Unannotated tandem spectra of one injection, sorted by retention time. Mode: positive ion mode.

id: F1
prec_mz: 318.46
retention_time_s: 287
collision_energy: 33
x: [256.31, 257.36, 300.41]
I: [100, 18, 11]

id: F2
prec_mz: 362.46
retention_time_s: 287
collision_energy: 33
x: [256.39, 257.43, 300.47, 301.46, 344.52]
I: [20, 4, 100, 17, 5]

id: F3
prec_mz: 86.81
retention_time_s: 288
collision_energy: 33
x: [85.95, 86.93]
I: [65, 100]

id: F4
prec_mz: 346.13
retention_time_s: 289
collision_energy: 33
x: [155.16, 172.94, 195.23, 212.91, 235.18, 257.24, 275.28, 293.18, 311.09]
I: [2, 8, 14, 100, 3, 2, 54, 59, 37]

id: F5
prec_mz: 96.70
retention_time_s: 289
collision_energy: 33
x: [95.92, 96.96]
I: [100, 45]

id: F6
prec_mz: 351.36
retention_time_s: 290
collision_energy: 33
x: [235.18, 236.24, 253.03, 281.17, 282.28, 315.38, 316.46, 333.19, 334.37]
I: [35, 4, 18, 64, 7, 5, 4, 100, 17]

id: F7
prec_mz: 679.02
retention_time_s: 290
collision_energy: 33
x: [235.11, 263.32, 315.26, 333.30, 349.21, 351.34, 373.47, 385.34, 386.37, 445.56, 449.03, 487.41, 514.77, 515.53, 516.76, 517.59, 518.82, 531.37, 554.59, 559.78, 563.48, 583.61, 615.41, 631.98, 632.72, 633.58, 642.14, 643.47, 645.91, 646.56, 647.54, 648.17, 659.40, 660.39, 661.44, 662.49]
I: [4, 2, 8, 13, 3, 100, 3, 4, 6, 3, 3, 2, 6, 9, 8, 2, 2, 3, 2, 2, 12, 2, 2, 3, 2, 3, 2, 9, 2, 2, 3, 4, 6, 8, 18, 3]

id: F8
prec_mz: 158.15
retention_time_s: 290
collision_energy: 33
x: [56.85, 90.80, 101.86, 102.97, 116.05, 125.02, 138.90, 139.95, 141.08, 158.10]
I: [3, 3, 73, 2, 5, 2, 6, 2, 2, 100]

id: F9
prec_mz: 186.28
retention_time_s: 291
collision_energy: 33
x: [56.87, 70.95, 71.83, 82.84, 84.91, 86.03, 98.99, 110.06, 113.03, 126.83, 149.18, 153.80, 157.03, 167.02, 167.89, 169.00]
I: [64, 100, 3, 2, 53, 2, 10, 4, 4, 2, 3, 4, 2, 12, 7, 17]

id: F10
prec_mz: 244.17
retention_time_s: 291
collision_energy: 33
x: [226.20]
I: [100]

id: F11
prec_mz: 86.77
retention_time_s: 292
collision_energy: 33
x: [58.96, 69.00, 86.80]
I: [1, 1, 100]

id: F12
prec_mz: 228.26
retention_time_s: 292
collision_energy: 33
x: [95.06, 97.00, 108.89, 129.14, 135.18, 147.16, 151.12, 158.90, 175.17, 176.16, 193.12, 194.18, 210.15, 211.15]
I: [4, 3, 3, 2, 2, 2, 3, 4, 51, 2, 100, 3, 36, 78]

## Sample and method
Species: Nicotiana tabacum
Material: leaf
Strain: White Burley
Method: LC-MS positive ion mode, Thermo LTQ
Title: M-CMV infected Nicotiana tabacum
